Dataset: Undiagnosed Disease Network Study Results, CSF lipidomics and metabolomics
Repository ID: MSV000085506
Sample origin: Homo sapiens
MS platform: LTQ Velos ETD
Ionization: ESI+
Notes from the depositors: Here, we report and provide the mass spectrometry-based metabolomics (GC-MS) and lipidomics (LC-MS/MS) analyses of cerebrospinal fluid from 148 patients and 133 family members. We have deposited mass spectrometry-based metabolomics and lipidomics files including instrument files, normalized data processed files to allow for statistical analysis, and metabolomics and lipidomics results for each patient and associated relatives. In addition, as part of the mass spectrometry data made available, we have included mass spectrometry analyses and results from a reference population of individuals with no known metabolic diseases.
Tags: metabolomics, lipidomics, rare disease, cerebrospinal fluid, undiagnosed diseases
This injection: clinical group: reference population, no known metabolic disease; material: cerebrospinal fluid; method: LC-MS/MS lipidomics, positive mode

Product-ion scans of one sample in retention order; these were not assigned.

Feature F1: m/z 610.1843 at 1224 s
| m/z | rel. int. |
|---|---|
| 147.0660 | 42 |
| 149.0452 | 136 |
| 221.0849 | 313 |
| 239.0956 | 84 |
| 266.9998 | 119 |
| 281.0519 | 201 |
| 285.0104 | 213 |
| 299.0623 | 130 |
| 326.9666 | 27 |
| 344.9774 | 31 |
| 355.0706 | 999 |
| 400.9854 | 156 |
| 415.0376 | 102 |
| 418.9958 | 43 |

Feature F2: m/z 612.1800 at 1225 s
| m/z | rel. int. |
|---|---|
| 149.0449 | 205 |
| 221.0848 | 374 |
| 222.0861 | 82 |
| 223.0812 | 161 |
| 239.0949 | 100 |
| 266.9997 | 100 |
| 268.9971 | 72 |
| 281.0515 | 175 |
| 283.0484 | 146 |
| 285.0100 | 193 |
| 286.0104 | 73 |
| 287.0073 | 160 |
| 299.0616 | 130 |
| 355.0704 | 648 |
| 356.0710 | 380 |
| 357.0683 | 999 |
| 402.9832 | 173 |
| 417.0351 | 123 |

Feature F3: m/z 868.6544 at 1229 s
| m/z | rel. int. |
|---|---|
| 146.9818 | 475 |
| 170.1315 | 139 |
| 186.1283 | 166 |
| 217.0048 | 146 |
| 244.7897 | 135 |
| 504.3470 | 999 |
| 506.3565 | 308 |
| 526.3295 | 519 |
| 586.3384 | 217 |
| 600.5074 | 153 |
| 603.5382 | 188 |
| 625.5081 | 157 |
| 651.3649 | 180 |
| 749.4947 | 239 |
| 783.5628 | 294 |
| 808.5710 | 337 |
| 810.5137 | 154 |
| 858.4008 | 179 |

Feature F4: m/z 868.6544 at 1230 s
| m/z | rel. int. |
|---|---|
| 504.2800 | 108 |
| 506.3433 | 38 |
| 526.3969 | 84 |
| 530.4295 | 38 |
| 603.6505 | 27 |
| 783.7167 | 164 |
| 808.6027 | 296 |
| 809.6022 | 135 |
| 810.6443 | 999 |
| 850.6494 | 29 |
| 859.9352 | 23 |
| 868.6420 | 435 |

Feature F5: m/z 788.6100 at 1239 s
| m/z | rel. int. |
|---|---|
| 125.0001 | 40 |
| 184.0737 | 999 |
| 185.0772 | 243 |
| 186.0780 | 103 |

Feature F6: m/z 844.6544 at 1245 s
| m/z | rel. int. |
|---|---|
| 102.8886 | 42 |
| 119.1437 | 42 |
| 163.9854 | 39 |
| 184.0737 | 999 |
| 189.0221 | 45 |
| 210.9925 | 45 |
| 213.7611 | 47 |
| 232.2001 | 44 |
| 358.6733 | 44 |
| 391.9061 | 42 |
| 502.3318 | 395 |
| 506.3593 | 165 |
| 552.2806 | 44 |
| 655.2365 | 50 |
| 734.4126 | 49 |

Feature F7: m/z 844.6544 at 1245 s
| m/z | rel. int. |
|---|---|
| 184.0412 | 97 |
| 502.4246 | 638 |
| 504.4802 | 33 |
| 506.3273 | 125 |
| 568.3785 | 32 |
| 600.3466 | 28 |
| 661.5739 | 49 |
| 703.8849 | 33 |
| 757.1997 | 78 |
| 784.6647 | 73 |
| 785.5416 | 169 |
| 786.5980 | 999 |
| 808.5995 | 127 |
| 809.5902 | 97 |
| 814.9611 | 32 |
| 824.6221 | 36 |
| 826.6559 | 66 |
| 827.4671 | 27 |

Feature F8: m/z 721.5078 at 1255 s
| m/z | rel. int. |
|---|---|
| 184.1076 | 999 |
| 255.2092 | 127 |
| 373.2932 | 129 |
| 419.3994 | 103 |
| 470.4653 | 98 |
| 596.6861 | 178 |
| 597.6052 | 558 |
| 621.2708 | 128 |
| 633.4014 | 141 |
| 647.4279 | 134 |
| 661.1562 | 323 |
| 663.5464 | 959 |
| 684.8774 | 94 |
| 700.3464 | 118 |
| 703.0917 | 255 |
| 703.9627 | 270 |
| 704.7409 | 248 |
| 705.5351 | 512 |

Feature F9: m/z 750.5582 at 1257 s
| m/z | rel. int. |
|---|---|
| 124.9998 | 28 |
| 184.0737 | 999 |
| 185.0772 | 199 |
| 186.0782 | 48 |

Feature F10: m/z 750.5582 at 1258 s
| m/z | rel. int. |
|---|---|
| 183.9952 | 999 |
| 185.0945 | 202 |
| 186.0982 | 45 |
| 625.5844 | 115 |
| 626.6271 | 136 |
| 663.5200 | 116 |
| 690.7759 | 33 |

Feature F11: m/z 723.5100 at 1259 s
| m/z | rel. int. |
|---|---|
| 184.2042 | 21 |
| 421.3026 | 23 |
| 599.5076 | 325 |
| 607.6566 | 23 |
| 663.4954 | 424 |
| 664.4786 | 999 |
| 665.3093 | 51 |
| 705.4904 | 270 |
| 706.5687 | 185 |

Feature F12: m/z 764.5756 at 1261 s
| m/z | rel. int. |
|---|---|
| 102.1278 | 999 |
| 184.0739 | 107 |
| 185.0767 | 22 |

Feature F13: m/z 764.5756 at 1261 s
| m/z | rel. int. |
|---|---|
| 184.1050 | 478 |
| 185.0870 | 149 |
| 237.2383 | 106 |
| 378.3310 | 476 |
| 404.3730 | 182 |
| 583.5294 | 326 |
| 601.5947 | 213 |
| 602.7376 | 105 |
| 617.9747 | 91 |
| 663.5090 | 999 |
| 704.1526 | 167 |
| 705.4077 | 148 |
| 706.9575 | 137 |
| 745.4907 | 139 |
| 746.6378 | 725 |
| 747.6169 | 206 |
| 748.6576 | 156 |
| 756.4519 | 141 |

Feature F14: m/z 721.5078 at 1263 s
| m/z | rel. int. |
|---|---|
| 184.0720 | 999 |
| 185.2072 | 538 |
| 186.1929 | 360 |
| 373.2695 | 104 |
| 383.1307 | 24 |
| 441.3796 | 39 |
| 465.3171 | 67 |
| 479.4980 | 105 |
| 480.4831 | 38 |
| 481.6855 | 128 |
| 483.5479 | 96 |
| 489.4249 | 190 |
| 537.3671 | 119 |
| 591.5739 | 79 |
| 597.5716 | 27 |
| 664.1733 | 97 |
| 703.4370 | 237 |

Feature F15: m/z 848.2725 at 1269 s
| m/z | rel. int. |
|---|---|
| 124.9998 | 41 |
| 146.9823 | 26 |
| 184.0737 | 999 |
| 185.0774 | 97 |
| 223.0648 | 50 |
| 266.9988 | 65 |
| 281.0517 | 113 |
| 285.0106 | 113 |
| 299.0616 | 69 |
| 341.0180 | 141 |
| 355.0704 | 408 |
| 359.0295 | 84 |
| 429.0901 | 30 |
| 462.3391 | 30 |
| 492.3435 | 36 |
| 504.3454 | 84 |
| 578.2658 | 43 |
| 707.4913 | 23 |

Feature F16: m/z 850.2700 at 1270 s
| m/z | rel. int. |
|---|---|
| 149.0456 | 126 |
| 162.9560 | 999 |
| 184.0738 | 556 |
| 223.0621 | 137 |
| 266.9991 | 102 |
| 281.0526 | 155 |
| 285.0110 | 246 |
| 286.0127 | 102 |
| 299.0601 | 128 |
| 341.0179 | 247 |
| 342.0189 | 112 |
| 343.0186 | 167 |
| 355.0698 | 596 |
| 356.0715 | 265 |
| 357.0681 | 388 |
| 359.0300 | 200 |
| 629.5537 | 249 |
| 791.4957 | 534 |

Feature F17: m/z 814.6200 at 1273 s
| m/z | rel. int. |
|---|---|
| 184.0288 | 999 |
| 185.0147 | 260 |
| 186.0188 | 83 |
| 755.5126 | 50 |

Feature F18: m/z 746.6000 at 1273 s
| m/z | rel. int. |
|---|---|
| 184.0647 | 999 |
| 184.9808 | 141 |
| 504.3690 | 26 |
| 505.3514 | 43 |

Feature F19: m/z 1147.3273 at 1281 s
| m/z | rel. int. |
|---|---|
| 285.0053 | 48 |
| 341.1170 | 163 |
| 355.1554 | 183 |
| 356.1251 | 59 |
| 357.1596 | 83 |
| 373.1219 | 66 |
| 415.0416 | 48 |
| 429.1628 | 164 |
| 430.1372 | 65 |
| 431.2039 | 183 |
| 578.1666 | 94 |
| 873.1124 | 41 |
| 1095.8757 | 43 |
| 1096.6250 | 42 |
| 1097.2780 | 83 |
| 1112.0770 | 246 |
| 1112.6996 | 417 |
| 1113.3270 | 999 |

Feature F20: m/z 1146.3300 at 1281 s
| m/z | rel. int. |
|---|---|
| 281.0860 | 42 |
| 327.0951 | 30 |
| 355.0844 | 289 |
| 371.1095 | 134 |
| 429.1034 | 412 |
| 445.0680 | 112 |
| 502.9775 | 226 |
| 519.2099 | 61 |
| 651.0404 | 66 |
| 785.2788 | 33 |
| 889.1569 | 47 |
| 1061.6095 | 33 |
| 1089.0145 | 37 |
| 1095.1578 | 31 |
| 1109.2379 | 55 |
| 1110.0667 | 139 |
| 1111.1112 | 999 |
| 1111.8176 | 34 |

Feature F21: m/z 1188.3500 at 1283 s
| m/z | rel. int. |
|---|---|
| 585.1032 | 263 |
| 889.2350 | 159 |
| 916.8456 | 999 |
| 932.3928 | 466 |
| 956.8100 | 910 |
| 1103.7042 | 465 |
| 1128.4695 | 270 |

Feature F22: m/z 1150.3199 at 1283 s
| m/z | rel. int. |
|---|---|
| 282.3300 | 112 |
| 343.0679 | 154 |
| 355.2626 | 315 |
| 356.0589 | 218 |
| 373.1792 | 149 |
| 387.2006 | 119 |
| 429.0738 | 294 |
| 431.0393 | 281 |
| 445.2816 | 155 |
| 653.1998 | 101 |
| 654.2616 | 142 |
| 770.7648 | 162 |
| 896.9351 | 106 |
| 1064.7667 | 112 |
| 1090.7676 | 189 |
| 1113.7018 | 363 |
| 1114.6221 | 999 |
| 1115.5917 | 507 |

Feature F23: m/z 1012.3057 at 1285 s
| m/z | rel. int. |
|---|---|
| 149.0451 | 289 |
| 221.0857 | 122 |
| 223.0634 | 144 |
| 225.0432 | 110 |
| 237.0798 | 820 |
| 238.0795 | 238 |
| 266.9998 | 259 |
| 281.0515 | 521 |
| 282.0522 | 201 |
| 285.0099 | 482 |
| 286.0099 | 157 |
| 299.0616 | 298 |
| 341.0184 | 604 |
| 342.0190 | 302 |
| 355.0703 | 999 |
| 356.0709 | 491 |
| 359.0282 | 401 |
| 360.0302 | 191 |

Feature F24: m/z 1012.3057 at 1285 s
| m/z | rel. int. |
|---|---|
| 147.0655 | 52 |
| 149.0451 | 191 |
| 207.0331 | 61 |
| 221.0847 | 107 |
| 223.0640 | 141 |
| 225.0433 | 161 |
| 237.0799 | 787 |
| 266.9995 | 251 |
| 281.0518 | 462 |
| 285.0103 | 450 |
| 299.0621 | 274 |
| 311.0991 | 46 |
| 341.0185 | 600 |
| 355.0704 | 999 |
| 359.0293 | 365 |
| 371.1027 | 43 |
| 415.0387 | 84 |
| 429.0896 | 110 |

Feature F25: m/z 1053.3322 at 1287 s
| m/z | rel. int. |
|---|---|
| 354.9927 | 389 |
| 503.1702 | 361 |
| 604.2464 | 248 |
| 705.3931 | 398 |
| 741.5136 | 267 |
| 827.7706 | 341 |
| 863.6926 | 388 |
| 870.4238 | 350 |
| 892.0095 | 593 |
| 904.6936 | 336 |
| 923.5296 | 397 |
| 936.6992 | 363 |
| 969.4022 | 706 |
| 991.3575 | 310 |
| 997.5473 | 615 |
| 1010.6609 | 315 |
| 1035.8484 | 514 |
| 1037.7679 | 999 |

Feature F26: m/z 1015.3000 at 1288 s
| m/z | rel. int. |
|---|---|
| 281.1298 | 56 |
| 282.0513 | 55 |
| 355.0583 | 156 |
| 356.1096 | 120 |
| 357.0845 | 97 |
| 371.0896 | 69 |
| 429.0992 | 230 |
| 430.1193 | 235 |
| 431.0717 | 205 |
| 432.0604 | 112 |
| 503.0844 | 136 |
| 504.1163 | 210 |
| 505.1276 | 236 |
| 506.1370 | 170 |
| 950.2153 | 59 |
| 965.4951 | 409 |
| 966.3017 | 999 |
| 980.3852 | 237 |

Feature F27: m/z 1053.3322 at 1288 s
| m/z | rel. int. |
|---|---|
| 577.1717 | 432 |
| 691.5220 | 369 |
| 771.1066 | 280 |
| 794.8406 | 485 |
| 809.5413 | 370 |
| 871.6555 | 526 |
| 923.3737 | 294 |
| 944.6371 | 281 |
| 964.2147 | 316 |
| 965.1137 | 291 |
| 967.5939 | 450 |
| 971.2043 | 859 |
| 978.9645 | 330 |
| 993.4891 | 548 |
| 995.7043 | 537 |
| 997.5698 | 572 |
| 1034.9465 | 510 |
| 1035.6746 | 999 |

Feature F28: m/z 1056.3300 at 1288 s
| m/z | rel. int. |
|---|---|
| 356.0569 | 439 |
| 443.2671 | 975 |
| 462.2999 | 559 |
| 735.4374 | 387 |
| 768.5392 | 595 |
| 774.3420 | 782 |
| 844.6147 | 330 |
| 864.3791 | 356 |
| 873.8925 | 575 |
| 895.5950 | 817 |
| 902.4182 | 552 |
| 962.5646 | 289 |
| 971.4203 | 730 |
| 986.9167 | 349 |
| 996.5626 | 999 |
| 1011.9316 | 469 |
| 1027.3131 | 508 |
| 1038.2196 | 624 |

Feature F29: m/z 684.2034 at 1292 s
| m/z | rel. int. |
|---|---|
| 147.0659 | 85 |
| 149.0452 | 260 |
| 207.0329 | 89 |
| 221.0849 | 440 |
| 223.0643 | 63 |
| 225.0434 | 252 |
| 239.0957 | 123 |
| 266.9997 | 93 |
| 281.0518 | 173 |
| 285.0105 | 153 |
| 299.0624 | 116 |
| 341.0186 | 999 |
| 355.0707 | 621 |
| 359.0294 | 659 |
| 400.9854 | 156 |
| 418.9963 | 37 |
| 429.0897 | 369 |
| 475.0046 | 72 |

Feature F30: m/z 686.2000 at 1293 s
| m/z | rel. int. |
|---|---|
| 149.0451 | 531 |
| 221.0847 | 679 |
| 223.0804 | 213 |
| 225.0435 | 419 |
| 281.0515 | 222 |
| 341.0184 | 960 |
| 342.0190 | 567 |
| 343.0163 | 999 |
| 355.0705 | 641 |
| 356.0711 | 403 |
| 357.0684 | 620 |
| 359.0291 | 658 |
| 360.0295 | 406 |
| 361.0269 | 620 |
| 402.9836 | 215 |
| 429.0891 | 225 |
| 430.0898 | 220 |
| 431.0873 | 482 |

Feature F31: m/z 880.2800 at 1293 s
| m/z | rel. int. |
|---|---|
| 163.0609 | 42 |
| 207.0690 | 24 |
| 223.0645 | 40 |
| 237.0799 | 999 |
| 238.0805 | 257 |
| 239.0764 | 215 |
| 311.0986 | 56 |
| 312.0999 | 21 |
| 313.0964 | 21 |

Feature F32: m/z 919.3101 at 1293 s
| m/z | rel. int. |
|---|---|
| 309.2434 | 181 |
| 492.4697 | 323 |
| 493.5230 | 158 |
| 748.6786 | 132 |
| 768.8316 | 193 |
| 769.6254 | 450 |
| 818.6734 | 736 |
| 831.0323 | 228 |
| 833.6842 | 372 |
| 834.5695 | 999 |
| 837.2419 | 126 |
| 858.6341 | 304 |
| 859.5611 | 413 |
| 860.6384 | 890 |
| 861.7556 | 440 |
| 883.5659 | 124 |
| 900.8535 | 224 |
| 901.6572 | 233 |

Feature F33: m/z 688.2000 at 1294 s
| m/z | rel. int. |
|---|---|
| 149.0451 | 370 |
| 221.0847 | 455 |
| 223.0807 | 334 |
| 225.0435 | 245 |
| 341.0181 | 315 |
| 342.0186 | 430 |
| 343.0159 | 999 |
| 344.0168 | 346 |
| 345.0142 | 403 |
| 357.0685 | 628 |
| 358.0691 | 255 |
| 359.0621 | 270 |
| 360.0302 | 237 |
| 361.0266 | 641 |
| 362.0272 | 293 |
| 363.0247 | 276 |
| 431.0871 | 356 |
| 433.0862 | 319 |

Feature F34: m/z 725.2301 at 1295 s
| m/z | rel. int. |
|---|---|
| 163.9994 | 47 |
| 250.1830 | 103 |
| 311.2261 | 62 |
| 386.0351 | 65 |
| 441.4164 | 72 |
| 544.5704 | 499 |
| 545.5995 | 129 |
| 562.7473 | 163 |
| 563.5894 | 70 |
| 600.6380 | 70 |
| 601.5460 | 82 |
| 666.7070 | 45 |
| 681.5231 | 999 |
| 682.5203 | 542 |
| 706.6410 | 69 |
| 707.6259 | 175 |
| 708.7732 | 47 |
| 717.1379 | 43 |

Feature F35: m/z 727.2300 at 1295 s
| m/z | rel. int. |
|---|---|
| 337.1418 | 148 |
| 387.3156 | 146 |
| 409.4092 | 134 |
| 427.3591 | 143 |
| 546.6458 | 214 |
| 547.4093 | 137 |
| 568.7893 | 141 |
| 587.5603 | 156 |
| 667.4199 | 288 |
| 682.4847 | 178 |
| 683.4418 | 999 |
| 684.4751 | 195 |
| 691.3705 | 164 |
| 692.4389 | 206 |
| 698.4676 | 336 |
| 708.9032 | 281 |
| 709.6931 | 263 |
| 710.6558 | 421 |

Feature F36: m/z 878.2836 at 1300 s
| m/z | rel. int. |
|---|---|
| 237.0434 | 158 |
| 311.0999 | 24 |
| 607.1276 | 39 |
| 818.5364 | 103 |
| 819.5139 | 48 |
| 828.5732 | 167 |
| 829.2365 | 999 |

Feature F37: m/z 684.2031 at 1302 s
| m/z | rel. int. |
|---|---|
| 147.0659 | 85 |
| 149.0452 | 274 |
| 207.0328 | 97 |
| 221.0849 | 466 |
| 223.0644 | 64 |
| 225.0434 | 251 |
| 239.0955 | 117 |
| 266.9998 | 89 |
| 281.0518 | 189 |
| 285.0103 | 168 |
| 299.0622 | 105 |
| 341.0186 | 999 |
| 355.0707 | 650 |
| 359.0294 | 654 |
| 400.9858 | 154 |
| 418.9969 | 35 |
| 429.0898 | 400 |
| 475.0049 | 76 |

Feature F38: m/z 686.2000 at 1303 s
| m/z | rel. int. |
|---|---|
| 149.0451 | 517 |
| 221.0846 | 736 |
| 223.0809 | 232 |
| 225.0432 | 301 |
| 281.0527 | 184 |
| 285.0102 | 171 |
| 341.0184 | 875 |
| 342.0183 | 503 |
| 343.0160 | 999 |
| 355.0704 | 503 |
| 356.0711 | 316 |
| 357.0684 | 619 |
| 359.0290 | 635 |
| 360.0305 | 335 |
| 361.0273 | 700 |
| 402.9826 | 236 |
| 429.0887 | 221 |
| 431.0875 | 443 |

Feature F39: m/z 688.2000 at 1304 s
| m/z | rel. int. |
|---|---|
| 149.0448 | 294 |
| 221.0846 | 334 |
| 222.0850 | 211 |
| 223.0812 | 316 |
| 225.0437 | 233 |
| 341.0186 | 236 |
| 342.0195 | 302 |
| 343.0159 | 999 |
| 344.0172 | 365 |
| 345.0138 | 320 |
| 356.0716 | 226 |
| 357.0682 | 631 |
| 359.0605 | 283 |
| 361.0272 | 696 |
| 362.0272 | 307 |
| 363.0253 | 241 |
| 431.0880 | 256 |
| 433.0889 | 235 |

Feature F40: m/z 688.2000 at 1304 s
| m/z | rel. int. |
|---|---|
| 342.0564 | 44 |
| 342.9928 | 103 |
| 344.1222 | 43 |
| 345.1132 | 53 |
| 355.0341 | 46 |
| 356.1627 | 56 |
| 357.0419 | 179 |
| 358.1312 | 83 |
| 359.1649 | 80 |
| 429.0744 | 181 |
| 430.0786 | 187 |
| 431.0954 | 999 |
| 432.1558 | 510 |
| 433.0754 | 850 |
| 449.2137 | 40 |
| 655.2382 | 31 |
| 670.5013 | 40 |
| 671.3802 | 79 |

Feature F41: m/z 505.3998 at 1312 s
| m/z | rel. int. |
|---|---|
| 124.9998 | 479 |
| 163.0157 | 783 |
| 181.0272 | 166 |
| 236.1435 | 114 |
| 265.1263 | 122 |
| 273.1528 | 131 |
| 342.9732 | 127 |
| 345.0137 | 108 |
| 414.6854 | 143 |
| 445.2747 | 488 |
| 446.2765 | 931 |
| 447.2868 | 999 |

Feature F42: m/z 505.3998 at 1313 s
| m/z | rel. int. |
|---|---|
| 163.0440 | 41 |
| 253.1183 | 42 |
| 364.1738 | 51 |
| 391.3896 | 44 |
| 412.3679 | 43 |
| 415.2652 | 54 |
| 417.2159 | 105 |
| 445.3637 | 228 |
| 446.3454 | 221 |
| 447.3683 | 999 |
| 459.4905 | 66 |
| 469.4516 | 115 |
| 474.8589 | 53 |
| 487.3321 | 334 |
| 488.3546 | 335 |
| 489.4366 | 53 |
| 496.8898 | 694 |
| 497.5284 | 285 |

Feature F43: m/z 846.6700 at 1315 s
| m/z | rel. int. |
|---|---|
| 184.0549 | 35 |
| 504.4406 | 137 |
| 506.3188 | 38 |
| 684.1584 | 25 |
| 685.0882 | 21 |
| 758.0549 | 72 |
| 759.1767 | 79 |
| 787.7357 | 116 |
| 788.6674 | 999 |
| 789.4913 | 20 |
| 810.8042 | 57 |
| 817.0414 | 46 |
| 828.8416 | 29 |

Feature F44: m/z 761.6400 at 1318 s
| m/z | rel. int. |
|---|---|
| 184.0680 | 999 |
| 185.0442 | 205 |
| 186.0563 | 43 |
| 742.6965 | 118 |
| 743.7161 | 78 |
| 761.6300 | 55 |

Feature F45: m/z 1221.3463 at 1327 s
| m/z | rel. int. |
|---|---|
| 281.1332 | 70 |
| 324.9877 | 43 |
| 341.0912 | 83 |
| 343.0645 | 67 |
| 355.1036 | 150 |
| 356.0963 | 59 |
| 357.2102 | 65 |
| 429.1278 | 233 |
| 429.9933 | 51 |
| 431.2234 | 41 |
| 445.2205 | 65 |
| 503.2358 | 165 |
| 504.2489 | 105 |
| 505.1097 | 85 |
| 1136.6635 | 75 |
| 1185.1184 | 98 |
| 1186.2963 | 168 |
| 1187.2987 | 999 |

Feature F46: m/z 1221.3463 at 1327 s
| m/z | rel. int. |
|---|---|
| 267.0122 | 52 |
| 281.0159 | 157 |
| 281.9555 | 52 |
| 341.0902 | 96 |
| 342.0072 | 80 |
| 355.0194 | 323 |
| 356.0711 | 296 |
| 371.0005 | 121 |
| 429.1027 | 483 |
| 430.1175 | 148 |
| 445.1314 | 77 |
| 503.1727 | 393 |
| 504.1073 | 182 |
| 578.2614 | 53 |
| 1170.3914 | 58 |
| 1184.6616 | 268 |
| 1185.7739 | 717 |
| 1186.3994 | 999 |

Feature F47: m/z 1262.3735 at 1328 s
| m/z | rel. int. |
|---|---|
| 435.1711 | 68 |
| 709.3490 | 289 |
| 759.6526 | 55 |
| 807.8803 | 99 |
| 961.8531 | 142 |
| 975.9568 | 154 |
| 998.2186 | 113 |
| 1013.2218 | 98 |
| 1026.0970 | 130 |
| 1077.5530 | 84 |
| 1097.9398 | 90 |
| 1101.0959 | 82 |
| 1174.2225 | 219 |
| 1175.2034 | 999 |
| 1178.9445 | 153 |
| 1180.8069 | 82 |
| 1190.8503 | 65 |
| 1203.8058 | 66 |

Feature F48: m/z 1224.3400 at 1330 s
| m/z | rel. int. |
|---|---|
| 281.0798 | 87 |
| 294.9930 | 87 |
| 342.9680 | 91 |
| 355.1772 | 432 |
| 357.2160 | 169 |
| 372.3517 | 95 |
| 373.0756 | 160 |
| 430.2057 | 122 |
| 431.2122 | 125 |
| 432.0978 | 210 |
| 433.0528 | 240 |
| 503.0732 | 156 |
| 653.1996 | 116 |
| 909.2359 | 195 |
| 949.5759 | 111 |
| 1187.0317 | 135 |
| 1188.6234 | 999 |
| 1189.4479 | 979 |

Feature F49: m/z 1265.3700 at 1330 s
| m/z | rel. int. |
|---|---|
| 293.3611 | 357 |
| 807.1361 | 222 |
| 840.3425 | 301 |
| 846.7481 | 468 |
| 894.9020 | 151 |
| 919.7774 | 364 |
| 1029.0951 | 228 |
| 1123.3539 | 210 |
| 1137.4564 | 411 |
| 1175.2621 | 279 |
| 1176.9565 | 999 |
| 1203.1389 | 250 |
| 1205.5930 | 255 |
| 1206.7545 | 510 |
| 1208.7657 | 139 |
| 1228.0859 | 212 |
| 1246.9420 | 257 |
| 1248.0084 | 829 |

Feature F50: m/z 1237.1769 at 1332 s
| m/z | rel. int. |
|---|---|
| 1027.1132 | 20 |
| 1100.1699 | 39 |
| 1101.0649 | 197 |
| 1114.9343 | 223 |
| 1129.2084 | 21 |
| 1130.4344 | 154 |
| 1131.0614 | 493 |
| 1131.7140 | 25 |
| 1187.6663 | 21 |
| 1189.0267 | 999 |
| 1189.6600 | 21 |
| 1202.1490 | 45 |
| 1203.1332 | 332 |
| 1204.5408 | 60 |
| 1205.2006 | 131 |
| 1220.2584 | 96 |
| 1221.1100 | 510 |
| 1222.1095 | 30 |

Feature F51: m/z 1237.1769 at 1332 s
| m/z | rel. int. |
|---|---|
| 1025.9971 | 37 |
| 1100.0267 | 210 |
| 1113.2258 | 39 |
| 1114.1191 | 185 |
| 1129.0608 | 101 |
| 1130.0519 | 524 |
| 1187.9886 | 999 |
| 1188.8373 | 35 |
| 1201.4122 | 64 |
| 1202.1338 | 282 |
| 1202.9946 | 21 |
| 1204.0129 | 169 |
| 1219.9937 | 502 |
| 1221.6259 | 23 |

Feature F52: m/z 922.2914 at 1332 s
| m/z | rel. int. |
|---|---|
| 146.9818 | 58 |
| 147.0664 | 30 |
| 149.0449 | 117 |
| 221.0865 | 33 |
| 223.0640 | 96 |
| 225.0432 | 80 |
| 266.9996 | 218 |
| 281.0516 | 361 |
| 285.0100 | 337 |
| 299.0622 | 197 |
| 341.0183 | 490 |
| 355.0704 | 999 |
| 359.0295 | 283 |
| 371.1018 | 46 |
| 429.0892 | 108 |
| 653.5466 | 45 |
| 777.5446 | 40 |
| 836.6126 | 39 |

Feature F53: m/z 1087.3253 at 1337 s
| m/z | rel. int. |
|---|---|
| 251.2484 | 176 |
| 269.0950 | 94 |
| 281.0195 | 170 |
| 327.2026 | 139 |
| 355.1165 | 335 |
| 356.3219 | 245 |
| 371.1196 | 132 |
| 429.7702 | 100 |
| 503.1592 | 103 |
| 531.1989 | 112 |
| 577.2883 | 184 |
| 767.5593 | 97 |
| 966.4849 | 127 |
| 1023.3069 | 177 |
| 1026.6287 | 142 |
| 1039.2128 | 999 |
| 1053.3594 | 241 |
| 1056.5540 | 100 |

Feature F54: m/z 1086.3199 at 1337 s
| m/z | rel. int. |
|---|---|
| 355.1547 | 448 |
| 429.1110 | 241 |
| 503.1746 | 111 |
| 577.3794 | 99 |
| 698.7903 | 80 |
| 756.1495 | 85 |
| 996.3042 | 91 |
| 999.7734 | 88 |
| 1000.8519 | 232 |
| 1001.8705 | 181 |
| 1004.8291 | 81 |
| 1026.6875 | 128 |
| 1028.6671 | 270 |
| 1035.3405 | 85 |
| 1037.2147 | 999 |
| 1049.8258 | 83 |
| 1068.6666 | 89 |
| 1070.2374 | 83 |

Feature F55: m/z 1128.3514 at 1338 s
| m/z | rel. int. |
|---|---|
| 481.3397 | 513 |
| 505.2701 | 999 |
| 795.6147 | 226 |
| 809.6702 | 239 |
| 889.7629 | 215 |
| 907.5051 | 217 |
| 965.6086 | 180 |
| 967.0675 | 313 |
| 1009.8729 | 239 |
| 1041.2523 | 439 |
| 1044.6432 | 479 |
| 1045.7961 | 243 |
| 1046.9387 | 182 |
| 1069.8521 | 287 |
| 1076.0605 | 407 |
| 1076.9186 | 382 |
| 1111.3176 | 338 |
| 1111.9196 | 410 |

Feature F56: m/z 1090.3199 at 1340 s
| m/z | rel. int. |
|---|---|
| 357.1139 | 324 |
| 586.5734 | 596 |
| 604.6630 | 309 |
| 610.4272 | 225 |
| 648.3945 | 253 |
| 766.7865 | 442 |
| 785.7908 | 264 |
| 851.8633 | 241 |
| 852.7270 | 316 |
| 972.7180 | 594 |
| 974.8276 | 306 |
| 975.7997 | 230 |
| 1005.7159 | 736 |
| 1030.7891 | 717 |
| 1032.7754 | 411 |
| 1041.2235 | 999 |
| 1042.1534 | 313 |
| 1072.1094 | 230 |

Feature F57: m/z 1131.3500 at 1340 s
| m/z | rel. int. |
|---|---|
| 481.2931 | 999 |
| 506.3521 | 477 |
| 708.6159 | 406 |
| 783.7010 | 414 |
| 786.4660 | 530 |
| 811.8568 | 631 |
| 850.7136 | 352 |
| 853.6472 | 462 |
| 981.9996 | 501 |
| 988.8774 | 401 |
| 997.5354 | 338 |
| 1001.5509 | 369 |
| 1042.2109 | 372 |
| 1046.8706 | 330 |
| 1047.8766 | 404 |
| 1072.7510 | 430 |
| 1085.8783 | 712 |
| 1112.6959 | 605 |

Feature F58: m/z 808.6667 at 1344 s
| m/z | rel. int. |
|---|---|
| 146.9819 | 145 |
| 150.0249 | 31 |
| 184.0736 | 999 |
| 185.0771 | 209 |
| 186.0777 | 103 |
| 201.9564 | 38 |
| 262.2527 | 137 |
| 264.2702 | 55 |
| 405.8089 | 35 |
| 547.1465 | 39 |
| 625.5738 | 727 |
| 667.1737 | 35 |
| 702.8541 | 36 |
| 749.5721 | 244 |
| 790.4615 | 51 |

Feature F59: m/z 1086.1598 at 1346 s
| m/z | rel. int. |
|---|---|
| 477.5292 | 35 |
| 633.5383 | 36 |
| 741.5927 | 62 |
| 776.7062 | 35 |
| 938.2776 | 32 |
| 956.5626 | 32 |
| 969.8026 | 36 |
| 998.0576 | 44 |
| 1000.7934 | 30 |
| 1001.7045 | 70 |
| 1023.8870 | 33 |
| 1025.6589 | 33 |
| 1027.7947 | 34 |
| 1041.6396 | 34 |
| 1050.8335 | 73 |
| 1053.1670 | 528 |
| 1067.8400 | 40 |
| 1069.2709 | 999 |

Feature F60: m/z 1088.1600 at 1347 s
| m/z | rel. int. |
|---|---|
| 649.7048 | 40 |
| 681.1815 | 52 |
| 776.6429 | 48 |
| 789.8503 | 68 |
| 862.7014 | 91 |
| 866.0751 | 58 |
| 965.4910 | 88 |
| 967.1330 | 60 |
| 988.5269 | 44 |
| 1002.6808 | 39 |
| 1003.8499 | 54 |
| 1030.5420 | 227 |
| 1036.6677 | 61 |
| 1054.2574 | 143 |
| 1055.1055 | 677 |
| 1057.3142 | 86 |
| 1071.1465 | 999 |
| 1072.1073 | 41 |

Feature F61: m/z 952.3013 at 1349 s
| m/z | rel. int. |
|---|---|
| 237.0633 | 122 |
| 607.1273 | 25 |
| 681.1558 | 46 |
| 902.4146 | 130 |
| 903.2701 | 999 |

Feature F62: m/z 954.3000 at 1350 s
| m/z | rel. int. |
|---|---|
| 163.0605 | 44 |
| 207.0694 | 25 |
| 223.0640 | 55 |
| 237.0797 | 999 |
| 238.0803 | 254 |
| 239.0761 | 186 |
| 311.0984 | 49 |

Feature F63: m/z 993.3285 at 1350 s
| m/z | rel. int. |
|---|---|
| 683.0594 | 20 |
| 697.1789 | 24 |
| 771.1019 | 34 |
| 817.0872 | 38 |
| 830.9921 | 180 |
| 905.0154 | 999 |
| 905.7073 | 30 |
| 935.7590 | 31 |
| 974.8354 | 22 |
| 975.8682 | 69 |

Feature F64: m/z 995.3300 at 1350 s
| m/z | rel. int. |
|---|---|
| 374.3361 | 51 |
| 610.7278 | 31 |
| 698.2658 | 28 |
| 727.5909 | 41 |
| 741.5498 | 404 |
| 742.6561 | 123 |
| 745.0516 | 29 |
| 819.0051 | 59 |
| 831.5825 | 35 |
| 832.4586 | 55 |
| 833.1774 | 232 |
| 905.1155 | 105 |
| 906.2631 | 160 |
| 907.2231 | 999 |
| 908.2497 | 26 |
| 910.7688 | 27 |
| 948.7499 | 54 |
| 977.2968 | 65 |

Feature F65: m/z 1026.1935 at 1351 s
| m/z | rel. int. |
|---|---|
| 147.0657 | 223 |
| 149.0450 | 976 |
| 221.0846 | 524 |
| 225.0430 | 206 |
| 281.0518 | 193 |
| 400.9842 | 293 |
| 460.9524 | 265 |
| 534.9710 | 262 |
| 535.9712 | 308 |
| 594.9379 | 356 |
| 595.9380 | 390 |
| 654.9021 | 194 |
| 655.9047 | 280 |
| 674.5224 | 214 |
| 675.5245 | 303 |
| 728.9228 | 461 |
| 729.9243 | 999 |
| 743.9763 | 310 |

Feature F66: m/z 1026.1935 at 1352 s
| m/z | rel. int. |
|---|---|
| 772.5901 | 51 |
| 773.5939 | 85 |
| 905.1403 | 41 |
| 906.1323 | 142 |
| 993.3804 | 235 |
| 994.2262 | 999 |
| 994.9263 | 32 |
| 1009.4262 | 72 |
| 1010.2307 | 265 |

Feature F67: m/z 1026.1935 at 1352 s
| m/z | rel. int. |
|---|---|
| 120.9663 | 245 |
| 147.0659 | 193 |
| 149.0452 | 623 |
| 221.0849 | 478 |
| 225.0435 | 157 |
| 281.0516 | 185 |
| 374.2078 | 258 |
| 400.9853 | 245 |
| 460.9524 | 290 |
| 534.9714 | 334 |
| 594.9384 | 469 |
| 608.9915 | 153 |
| 652.5402 | 183 |
| 654.9053 | 305 |
| 673.5186 | 288 |
| 674.5220 | 712 |
| 728.9243 | 999 |
| 742.9775 | 244 |

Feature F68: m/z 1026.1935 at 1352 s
| m/z | rel. int. |
|---|---|
| 374.2217 | 47 |
| 771.6293 | 91 |
| 772.6116 | 231 |
| 773.6156 | 58 |
| 905.1379 | 170 |
| 991.9108 | 26 |
| 993.1654 | 999 |
| 993.8333 | 25 |
| 1009.0841 | 263 |

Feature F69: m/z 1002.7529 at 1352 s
| m/z | rel. int. |
|---|---|
| 254.2280 | 999 |
| 282.2649 | 116 |
| 651.5928 | 293 |
| 748.4957 | 49 |
| 749.5297 | 81 |
| 1002.7397 | 83 |

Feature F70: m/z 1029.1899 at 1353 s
| m/z | rel. int. |
|---|---|
| 147.0657 | 349 |
| 149.0451 | 999 |
| 221.0848 | 633 |
| 225.0433 | 205 |
| 281.0509 | 204 |
| 461.9543 | 231 |
| 462.9495 | 203 |
| 536.9667 | 249 |
| 595.9421 | 195 |
| 596.9362 | 331 |
| 597.9339 | 374 |
| 656.9019 | 261 |
| 657.9014 | 244 |
| 729.9262 | 337 |
| 730.9225 | 779 |
| 731.9210 | 914 |
| 744.9759 | 235 |
| 745.9756 | 216 |

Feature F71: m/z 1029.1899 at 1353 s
| m/z | rel. int. |
|---|---|
| 907.1444 | 33 |
| 908.0963 | 137 |
| 995.2635 | 177 |
| 996.1504 | 999 |
| 1011.9965 | 281 |

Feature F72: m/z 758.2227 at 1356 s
| m/z | rel. int. |
|---|---|
| 147.0659 | 175 |
| 149.0451 | 538 |
| 207.0326 | 96 |
| 221.0848 | 471 |
| 225.0433 | 239 |
| 239.0955 | 131 |
| 266.9994 | 64 |
| 281.0518 | 999 |
| 285.0102 | 104 |
| 299.0621 | 613 |
| 326.9663 | 116 |
| 341.0185 | 673 |
| 344.9771 | 139 |
| 355.0706 | 421 |
| 359.0293 | 447 |
| 415.0375 | 534 |
| 429.0897 | 165 |
| 475.0049 | 70 |

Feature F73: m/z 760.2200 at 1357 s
| m/z | rel. int. |
|---|---|
| 147.0658 | 273 |
| 149.0451 | 899 |
| 221.0847 | 577 |
| 225.0435 | 315 |
| 281.0517 | 999 |
| 282.0521 | 407 |
| 283.0489 | 415 |
| 299.0620 | 644 |
| 300.0627 | 284 |
| 341.0184 | 622 |
| 342.0190 | 387 |
| 343.0164 | 369 |
| 355.0703 | 354 |
| 359.0292 | 415 |
| 361.0267 | 249 |
| 415.0375 | 386 |
| 416.0382 | 296 |
| 417.0355 | 393 |

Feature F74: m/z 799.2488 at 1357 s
| m/z | rel. int. |
|---|---|
| 184.0945 | 999 |
| 547.4714 | 21 |
| 738.9108 | 56 |
| 739.6840 | 177 |
| 740.6549 | 48 |
| 780.7726 | 25 |
| 781.7099 | 154 |
